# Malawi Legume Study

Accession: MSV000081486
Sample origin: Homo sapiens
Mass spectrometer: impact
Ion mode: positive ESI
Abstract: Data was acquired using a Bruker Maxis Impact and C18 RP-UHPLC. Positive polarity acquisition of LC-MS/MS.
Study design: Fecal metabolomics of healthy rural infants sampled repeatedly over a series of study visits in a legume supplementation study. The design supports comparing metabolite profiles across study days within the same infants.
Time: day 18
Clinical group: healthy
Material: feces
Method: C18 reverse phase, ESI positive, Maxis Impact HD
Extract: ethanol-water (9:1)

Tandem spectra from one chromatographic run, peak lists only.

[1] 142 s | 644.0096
644.0079:100 602.0244:17 641.0028:12 455.9795:5 423.4486:5 150.0659:4 239.0288:3 312.0861:3 480.1529:3 378.0181:3

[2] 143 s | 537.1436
241.0396:100 389.0923:89 223.0296:76 371.0815:63 259.0527:22 390.0965:20 205.0187:20 372.0836:8 242.0426:7 243.0428:7

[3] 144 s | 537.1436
371.0804:100 389.0922:95 241.0395:93 223.0276:55 205.0184:29 390.0913:24 372.0877:23 259.0488:21 242.0445:18 391.0951:9

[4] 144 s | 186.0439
149.0614:100 121.0655:57 150.0629:16 167.0691:16 119.9479:15 169.0192:13 84.9592:12 129.9711:11 145.1155:11 111.0755:11

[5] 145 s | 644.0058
644.0092:100 641.0021:14 602.0230:5 641.5049:3 640.9155:2 159.0870:2 188.1055:2 456.9726:2 601.9332:2 401.8575:1

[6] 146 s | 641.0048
640.9998:100 602.0251:81 455.9842:27 603.0245:25 638.8473:18 204.9759:17 340.0212:17 412.2061:17 482.4230:17 582.0012:17

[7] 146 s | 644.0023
644.0093:100 602.0204:19 641.0062:17 641.4991:8 582.0226:6 622.0305:5 641.2179:5 604.0207:4 530.0746:4 603.0314:4

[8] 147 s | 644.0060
644.0119:100 641.0052:26 602.0180:17 641.5057:8 642.0099:5 641.2624:3 298.9902:3 581.9534:2 218.1231:2 455.0973:2

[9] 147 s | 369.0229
228.9090:100 196.9310:92 367.1696:92 223.0304:85 358.0086:81 214.1699:79 347.1431:74 361.2197:72 336.8251:70 339.0015:70

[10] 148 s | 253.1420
253.1420:100 231.0566:12 249.0694:11 234.1414:8 131.0719:8 179.0142:7 219.1398:7 211.1202:6 229.1539:6 210.9015:6

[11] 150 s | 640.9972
602.0214:100 603.0155:59 221.9375:53 601.9747:47 352.9807:42 562.0221:39 434.1333:34 515.5511:34 637.9731:33 261.1505:32

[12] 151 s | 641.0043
641.0056:100 602.0210:94 499.9785:29 582.0065:22 458.9928:21 595.6899:19 632.4303:17 288.9349:17 505.1429:17 331.1537:16

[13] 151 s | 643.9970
641.0111:100 602.0187:44 641.5103:25 562.0225:23 642.0099:15 499.1559:15 542.0121:13 523.2003:12 604.0240:12 233.0530:11

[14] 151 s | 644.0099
644.0107:100 641.0026:38 602.0281:24 641.5098:12 213.1230:7 324.8977:5 603.0283:5 373.7848:5 397.1037:4 351.3809:4

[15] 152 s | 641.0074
602.0215:100 641.0060:67 562.0055:25 227.9639:17 637.9724:14 477.9874:14 518.0034:14 455.9897:12 622.6610:12 187.9297:12

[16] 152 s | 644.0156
644.0110:100 641.0030:30 602.0201:20 582.0203:14 641.5065:11 622.0237:9 473.9977:6 215.1470:5 561.1345:5 562.0118:5

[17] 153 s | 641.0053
640.9999:100 602.0312:31 622.0303:22 541.9834:18 603.0328:17 455.9901:16 190.8766:14 253.1856:13 510.0786:13 473.2116:12

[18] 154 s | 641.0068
641.0086:100 602.0274:45 603.0441:21 622.0365:17 540.0034:12 639.2878:11 308.7094:10 615.8156:10 185.0846:10 323.1513:10

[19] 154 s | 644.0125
644.0113:100 641.0077:31 602.0209:13 641.4969:10 622.0426:3 287.9441:3 212.9203:3 413.9636:3 562.0289:3 478.7237:3

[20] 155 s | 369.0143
339.0042:100 328.9969:75 359.6840:65 327.9491:55 287.9525:48 311.9314:47 246.9192:45 184.9523:44 209.1219:44 314.9554:44

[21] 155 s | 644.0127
644.0123:100 602.0247:24 641.0032:19 641.5112:8 521.9931:6 243.9398:5 541.9964:4 373.9700:3 223.0928:3 300.0480:3

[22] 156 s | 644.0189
644.0106:100 641.0031:23 602.0245:17 641.5125:8 582.0389:5 642.0076:5 477.9904:5 638.9749:4 269.9828:4 538.0025:4

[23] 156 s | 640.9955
641.0013:100 602.0238:67 582.0178:27 521.9917:15 520.4841:14 247.9306:13 398.1587:13 541.9984:12 622.0293:12 381.6642:11

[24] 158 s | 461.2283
461.2268:100 415.2232:33 285.1096:13 361.1088:12 219.0704:10 339.1233:10 398.2004:9 417.2343:9 440.1899:9 177.0491:8

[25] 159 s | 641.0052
602.0241:100 641.0063:99 288.9355:29 123.1152:28 432.9821:26 322.1629:25 404.7171:25 328.1656:23 639.3008:23 235.8964:23

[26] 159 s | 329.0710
329.0719:100 229.0353:20 327.0311:15 211.0301:11 247.0554:7 173.1313:7 285.0563:7 149.0642:7 132.9993:6 248.9157:6

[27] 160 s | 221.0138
91.0544:100 211.0281:93 84.9608:84 221.0126:73 169.0186:63 199.0720:35 202.1191:28 132.9979:28 102.9722:26 155.0405:26

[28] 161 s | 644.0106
644.0121:100 485.0560:17 602.0357:5 641.5191:4 441.0703:3 465.5431:3 641.2370:3 484.0418:3 421.0744:3 440.9893:3

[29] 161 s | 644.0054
644.0093:100 641.0047:12 641.5217:7 485.0614:6 167.0129:6 486.0511:6 181.0241:5 601.0823:5 455.1538:5 599.2167:5

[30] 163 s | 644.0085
644.0093:100 641.0098:16 602.0177:10 265.1840:4 386.1686:4 603.0233:4 324.3589:3 237.0716:3 421.1205:3 419.0426:3

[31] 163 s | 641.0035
641.0048:100 602.0228:35 449.1521:17 394.9575:15 186.9607:12 513.9360:12 393.9572:10 247.0834:9 247.0509:8 342.1440:8

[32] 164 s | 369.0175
360.0052:100 349.0034:93 247.9333:86 332.9363:75 339.2165:70 359.1988:68 254.9251:63 338.4134:63 268.9802:61 357.9960:61

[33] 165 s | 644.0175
644.0082:100 641.0093:21 602.0182:15 637.9669:6 86.0947:5 304.0224:4 540.0161:4 641.5272:4 640.7120:4 339.7578:4

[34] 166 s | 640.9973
641.0041:100 602.0240:63 617.9800:34 417.0951:28 254.9271:24 329.1550:22 399.9613:21 501.2860:20 492.2685:20 208.9154:19

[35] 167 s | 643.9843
641.0038:100 641.5156:38 602.0223:36 576.6252:23 603.0260:23 135.0941:19 436.0912:18 206.0634:16 309.9547:16 456.9891:16

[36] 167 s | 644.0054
644.0110:100 641.0025:15 641.4915:8 602.0204:5 352.9476:4 456.9654:4 427.5178:4 641.2183:4 338.2164:4 599.9263:3

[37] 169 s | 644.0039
644.0119:100 641.0057:18 602.0267:12 641.5157:4 414.9737:4 603.0156:3 270.1173:3 234.1051:3 553.6320:2 369.1011:2

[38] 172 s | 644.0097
644.0105:100 641.0004:29 602.0286:13 641.5073:7 641.9962:6 562.0158:5 622.0181:3 428.7197:3 582.4888:3 621.2145:3

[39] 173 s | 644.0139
644.0083:100 641.0085:20 602.0274:15 641.4991:7 292.1236:3 640.3054:3 583.2706:3 641.3926:3 637.9769:3 393.9683:3

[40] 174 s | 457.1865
332.1017:100 164.0705:26 333.1056:23 228.0790:17 212.0143:16 457.1933:15 272.0840:14 416.4710:12 316.1993:12 277.9062:12

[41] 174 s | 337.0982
182.0814:100 164.0680:62 165.0761:28 113.0591:20 141.9746:20 335.1343:19 288.1711:18 335.2183:17 145.0672:16 250.1070:16

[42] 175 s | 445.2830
445.2807:100 321.2039:16 180.1033:16 221.1310:9 166.0867:7 207.1182:7 347.1943:7 322.2002:6 367.3170:6 275.0870:6

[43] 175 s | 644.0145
644.0098:100 641.0044:29 602.0266:19 313.9535:5 337.1081:5 553.6184:5 470.7461:5 533.7739:5 277.0394:4 384.1617:4

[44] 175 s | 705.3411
644.0103:100 323.0926:63 705.3474:55 439.1921:19 440.1906:18 645.0118:18 324.0961:17 439.1371:13 677.9935:12 602.0145:11

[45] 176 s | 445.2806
445.2859:100 321.2024:22 249.1635:15 180.1063:14 263.1387:14 400.8671:13 173.0929:12 324.1416:12 248.0393:11 437.0147:10

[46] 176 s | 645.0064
645.0125:100 641.5187:66 602.0309:52 622.0287:43 475.1836:35 277.1953:29 642.3465:27 189.0289:25 287.9454:25 559.2376:24

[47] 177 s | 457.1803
332.1006:100 457.1858:20 136.0777:16 333.1033:12 164.0722:10 417.0916:8 177.0256:8 315.0798:8 333.0775:8 368.0621:8

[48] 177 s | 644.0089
644.0153:100 641.0042:16 602.0214:9 602.9986:6 582.0118:6 243.9486:5 641.4895:4 556.5147:4 507.1868:4 642.0043:4

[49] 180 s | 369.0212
349.0008:100 360.0119:74 247.9277:73 348.0096:70 281.0409:69 138.9948:48 189.0210:48 321.0398:46 353.1044:43 166.0521:40

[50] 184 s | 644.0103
644.0067:100 641.0092:15 641.5013:7 602.0232:5 509.1929:5 533.6758:3 641.3001:3 529.2312:3 143.0827:3 485.5617:3

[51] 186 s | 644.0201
644.0125:100 641.0047:44 602.0125:23 641.5049:19 595.5635:8 603.0333:8 352.0170:7 233.0632:7 304.1305:6 642.0217:6

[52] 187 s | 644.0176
644.0108:100 602.0247:18 640.9972:16 562.0116:6 582.0058:5 325.0443:4 321.6740:4 331.8584:4 187.0922:4 330.8841:4

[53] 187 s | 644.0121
644.0120:100 641.0057:35 602.0272:10 641.5044:6 413.0568:5 642.0173:5 389.1633:5 517.2016:5 626.2693:5 288.1331:4

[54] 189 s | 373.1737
373.1734:100 349.0065:11 347.9973:8 327.1290:8 131.0833:7 334.9571:7 157.0028:6 243.9447:6 327.9999:6 289.7275:6

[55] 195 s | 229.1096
229.1087:100 186.1064:66 175.0753:12 195.8075:12 136.9532:11 169.0636:11 126.0836:10 196.0975:10 201.1073:8 132.0827:8

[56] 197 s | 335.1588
257.1309:100 303.1337:91 285.1233:61 335.1575:37 243.1136:28 229.1298:23 208.1231:17 291.0578:12 207.1143:12 190.0855:11

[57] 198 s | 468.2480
344.1736:100 468.2493:54 345.1721:38 285.1623:35 343.1690:17 271.1446:12 447.0891:11 164.0710:10 225.1346:10 211.1013:9

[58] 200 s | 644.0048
644.0089:100 641.0051:29 602.0205:15 582.0238:11 641.5198:7 485.1400:6 642.2596:6 250.0279:6 445.4791:6 562.2935:6

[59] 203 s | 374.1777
204.0629:100 232.0977:81 374.1744:75 348.9876:59 358.0065:49 203.9631:47 280.9951:43 131.0785:42 228.0559:40 187.1471:39

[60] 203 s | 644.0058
644.0079:100 641.0078:17 602.0281:5 603.0207:5 281.0746:4 164.0679:4 376.9929:4 234.1675:3 297.2978:3 310.0165:3

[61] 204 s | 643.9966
640.9986:100 641.0947:45 602.0266:42 562.6094:33 247.9230:30 374.1196:30 500.6939:29 514.1283:29 546.7057:29 627.1326:28

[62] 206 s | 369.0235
346.2199:100 349.0115:100 349.6972:84 308.6957:83 247.0952:72 168.0584:64 247.9350:64 359.0099:58 339.0017:55 361.8621:53

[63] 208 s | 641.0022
640.9985:100 602.0200:92 622.0335:55 639.3169:53 135.1146:51 439.9579:48 177.0578:43 581.9972:43 393.9673:39 509.4961:38

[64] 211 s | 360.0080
238.1083:100 164.0713:27 150.0535:16 338.9941:14 273.1303:14 200.1337:11 357.6570:11 358.1633:11 180.1027:10 260.0414:10

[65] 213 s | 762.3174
762.3200:100 514.1654:31 347.0715:22 638.1868:13 273.1642:13 515.1707:12 638.2432:10 174.0532:9 640.2475:9 140.0764:8

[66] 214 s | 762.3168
762.3179:100 347.0675:44 514.1679:41 515.1777:31 440.1280:14 273.1584:14 516.1655:13 639.2434:13 637.2333:13 382.1300:13

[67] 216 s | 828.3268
828.3238:100 180.1011:43 413.0846:40 343.1647:35 303.1699:27 415.0654:19 355.0864:17 304.1703:15 414.0826:14 580.1733:14

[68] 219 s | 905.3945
905.3957:100 591.3158:6 597.2259:6 611.2339:5 622.0334:5 325.1086:5 622.9521:4 902.3827:4 581.1857:4 490.1838:3

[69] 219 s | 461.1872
461.1849:100 309.1243:25 339.1644:20 338.1628:19 373.1461:17 401.2206:15 408.1413:14 458.3307:13 369.2490:13 418.1163:12

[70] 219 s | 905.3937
905.3956:100 903.3921:10 622.0327:7 903.3359:5 846.7618:4 597.2216:4 682.2760:4 369.1669:3 591.3196:3 668.2225:3

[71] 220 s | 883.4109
323.0896:100 883.4062:85 617.2490:44 422.1530:34 622.0328:22 201.0555:22 589.2640:21 453.3198:15 618.2549:14 739.6310:14

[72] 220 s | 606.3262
606.3325:100 358.1801:49 317.1529:31 315.1346:12 466.2354:12 359.1562:11 545.2099:11 299.1371:10 359.1822:10 212.1274:9

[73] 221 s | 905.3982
905.3850:100 903.3811:23 522.6122:11 720.1572:11 434.1479:11 432.0723:10 242.1919:10 424.9695:9 750.7465:9 197.0036:9

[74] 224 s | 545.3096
545.3130:100 421.2349:45 543.2850:23 422.2382:22 297.1553:22 271.1548:22 298.1655:21 303.1490:15 291.1651:13 419.2220:13

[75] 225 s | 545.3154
421.2372:100 298.1613:96 543.2919:55 271.1436:50 406.2093:47 418.2122:46 299.1754:44 420.2354:44 297.1667:38 226.1470:37

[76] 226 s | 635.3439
589.3002:100 590.3066:56 387.1911:55 465.2300:51 635.3484:51 466.2311:40 464.2229:31 358.1546:27 591.3146:22 389.1964:18

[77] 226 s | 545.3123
545.3113:100 421.2329:66 419.2214:55 297.1665:45 422.2380:36 543.3010:31 420.2279:20 365.0462:15 271.1437:15 439.1876:15

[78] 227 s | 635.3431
589.3019:100 387.1908:86 635.3411:62 590.3058:41 388.1944:34 466.2310:30 511.2668:30 299.1414:29 591.3180:29 465.2189:27

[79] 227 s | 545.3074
545.3122:100 421.2364:50 298.1697:42 406.2182:31 419.2238:31 543.2968:30 271.1456:26 422.2436:22 352.0981:21 124.0774:17

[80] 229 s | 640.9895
602.0186:100 591.3161:62 466.2296:57 283.1421:41 592.3112:40 640.9973:32 190.0827:27 387.1896:27 271.1075:25 301.1587:25

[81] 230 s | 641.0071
641.0008:100 602.0247:59 639.3176:30 303.1349:25 447.1591:23 466.2313:23 297.9457:22 340.1486:22 349.2135:22 388.1993:22

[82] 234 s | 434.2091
144.0451:100 434.2127:41 414.3376:37 291.1117:31 309.1242:20 432.2489:17 291.1689:17 381.2828:17 166.0895:16 273.1519:16

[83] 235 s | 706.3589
706.3640:100 458.2069:85 644.0233:45 459.2231:31 517.8514:16 398.1769:16 385.1842:14 460.2262:13 448.2218:13 599.5978:13

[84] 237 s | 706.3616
458.2065:100 706.3597:91 644.0110:43 459.2067:42 460.2234:11 398.1886:10 511.2669:10 399.2000:9 458.0690:7 326.1588:6

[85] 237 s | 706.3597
706.3632:100 458.2084:70 459.2096:34 644.0085:33 398.1817:19 326.1686:10 399.1960:9 293.1258:8 602.0123:7 391.1606:6

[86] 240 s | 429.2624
429.2632:100 414.3401:13 427.2614:12 201.1578:9 346.1461:9 272.1374:9 308.1525:8 228.1912:7 115.0450:7 382.2883:7

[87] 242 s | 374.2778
355.2630:100 374.2791:21 356.2722:16 145.1007:10 135.1161:10 185.1359:9 173.1323:9 133.0987:8 213.1677:8 177.1333:7

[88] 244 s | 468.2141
468.2202:100 408.1913:20 183.0921:14 334.1574:14 257.0348:14 451.3502:13 159.1203:13 271.1013:12 203.1518:12 213.1664:12

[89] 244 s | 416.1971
416.1988:100 399.3244:24 381.3157:17 401.3022:12 169.0963:10 135.1185:9 273.2256:9 294.1349:9 171.1144:8 253.2000:7

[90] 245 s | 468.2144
468.2125:100 199.0893:37 397.3114:30 408.1850:30 411.2883:28 213.1662:20 395.1880:18 433.3323:17 211.0920:17 416.3199:16

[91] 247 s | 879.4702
879.4631:100 631.3127:57 633.3216:38 508.2455:34 632.3281:22 434.2093:18 507.2325:16 343.1662:16 351.0916:16 877.4572:16

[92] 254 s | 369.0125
360.0100:100 212.9174:66 348.0081:64 321.8546:54 330.0220:50 339.0035:49 226.1044:47 277.9959:47 320.1607:47 186.1272:46

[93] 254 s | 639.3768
222.1153:100 347.1962:68 224.1264:35 349.2099:32 206.1211:31 602.0198:30 164.1068:28 180.1006:25 636.3661:20 162.0901:18

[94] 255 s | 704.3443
644.0071:100 704.3469:67 448.2289:55 580.2763:30 507.2358:21 392.2067:18 155.1011:15 622.0345:14 343.1698:13 684.7495:13

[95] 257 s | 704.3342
644.0090:100 448.2284:95 580.2643:63 645.0095:39 507.2412:37 508.2446:32 463.2530:27 518.0025:26 646.0157:26 613.6936:22

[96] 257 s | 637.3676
347.1986:100 222.1119:58 180.1026:16 223.1138:15 348.1999:14 206.1196:11 602.0231:11 343.1655:9 634.3336:7 468.2497:7

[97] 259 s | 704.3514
704.3470:100 644.0092:42 448.2258:31 580.2690:16 581.2769:14 443.2128:13 370.0170:12 463.2410:12 571.0131:12 277.1369:11

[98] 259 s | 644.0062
644.0134:100 602.0195:15 640.9692:12 511.3969:12 125.9939:11 421.4205:11 641.4988:11 179.0083:9 474.2190:9 507.2252:8

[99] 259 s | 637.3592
347.1986:100 222.1118:76 348.1984:23 206.1169:13 344.1681:13 180.1013:8 468.2421:8 591.2806:8 223.1186:7 343.1669:7

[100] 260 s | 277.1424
277.1418:100 259.1760:40 260.1764:15 229.9855:12 218.0875:12 203.1141:11 216.1017:10 212.8705:9 130.0480:9 163.1494:8

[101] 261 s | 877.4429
877.4467:100 629.3008:42 630.3073:38 631.3109:29 259.1302:15 557.2876:13 202.0630:12 474.3275:12 428.0696:12 717.0040:11

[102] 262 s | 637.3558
222.1139:100 347.1957:78 180.1008:29 622.0334:12 348.2096:12 206.1161:11 466.2235:10 440.2433:9 196.0755:9 344.1603:7

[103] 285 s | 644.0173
644.0099:100 641.0001:15 602.0219:10 641.4916:5 622.9907:4 271.9698:4 289.1312:4 162.1135:4 601.3631:4 365.3238:4

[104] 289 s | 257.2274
257.2285:100 224.1258:43 233.1296:39 85.0275:27 163.1436:24 119.0876:22 162.1127:21 147.1187:20 161.1317:16 242.9336:14

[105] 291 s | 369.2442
323.2369:100 358.0049:80 245.9379:69 247.0635:59 132.0068:56 358.8997:52 289.0544:50 324.2043:50 351.2021:50 310.1824:48

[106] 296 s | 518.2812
495.2642:100 431.2480:69 449.2593:44 467.2664:39 496.2683:32 413.2345:32 450.2616:16 432.2469:15 513.2714:11 468.2760:9

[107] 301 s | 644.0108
644.0132:100 641.0081:14 622.0322:8 173.0898:8 282.1120:7 268.7743:7 355.2085:7 603.0310:6 368.3039:6 491.2366:6

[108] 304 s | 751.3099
437.1928:100 729.9400:15 438.1998:14 137.0660:12 359.0563:11 552.6381:11 695.3246:11 337.1503:9 381.9615:9 242.8818:9

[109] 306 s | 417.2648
417.2671:100 397.3126:15 364.2170:11 213.1633:10 398.2045:9 116.0348:8 244.1382:8 365.2345:8 177.0877:8 377.0927:8

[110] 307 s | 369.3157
369.3159:100 247.9370:78 339.0076:48 244.9279:47 348.0089:44 132.0105:43 352.3138:42 147.1154:41 310.1863:39 204.9761:38

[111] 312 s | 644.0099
644.0103:100 622.0378:13 641.5055:8 581.2661:8 345.0494:7 187.0930:7 199.9989:7 539.2833:6 467.1209:6 238.0533:6

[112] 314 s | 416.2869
416.2845:100 357.2789:72 358.2834:24 161.1332:19 147.1171:11 170.1053:10 95.0849:10 230.1240:9 388.6852:9 339.2601:9

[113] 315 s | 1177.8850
357.2800:100 785.5931:41 358.2831:27 786.5964:23 375.2901:13 339.2698:6 787.5999:6 376.2937:4 359.2868:3

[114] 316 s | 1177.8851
357.2801:100 785.5935:48 358.2831:27 786.5964:26 375.2904:14 787.5998:7 339.2690:6 376.2941:4 359.2866:3

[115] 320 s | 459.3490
456.3269:100 457.3266:96 157.1003:92 95.0869:88 456.3812:88 188.1601:76 145.9997:74 441.7989:74 148.1163:72 144.0806:68

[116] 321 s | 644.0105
644.0083:100 612.6311:12 330.1511:11 602.0118:11 619.8926:11 625.4042:10 264.1585:10 570.5355:9 260.0519:9 404.1935:9

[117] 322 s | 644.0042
644.0076:100 172.9489:15 641.0066:12 519.9772:8 200.0021:8 503.5402:7 328.0102:7 571.9987:7 522.0274:7 596.8176:6

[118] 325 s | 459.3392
457.3361:100 348.6913:81 149.0262:79 418.0948:79 298.0195:75 299.2606:73 419.2552:73 151.0796:67 363.1747:65 419.4766:63
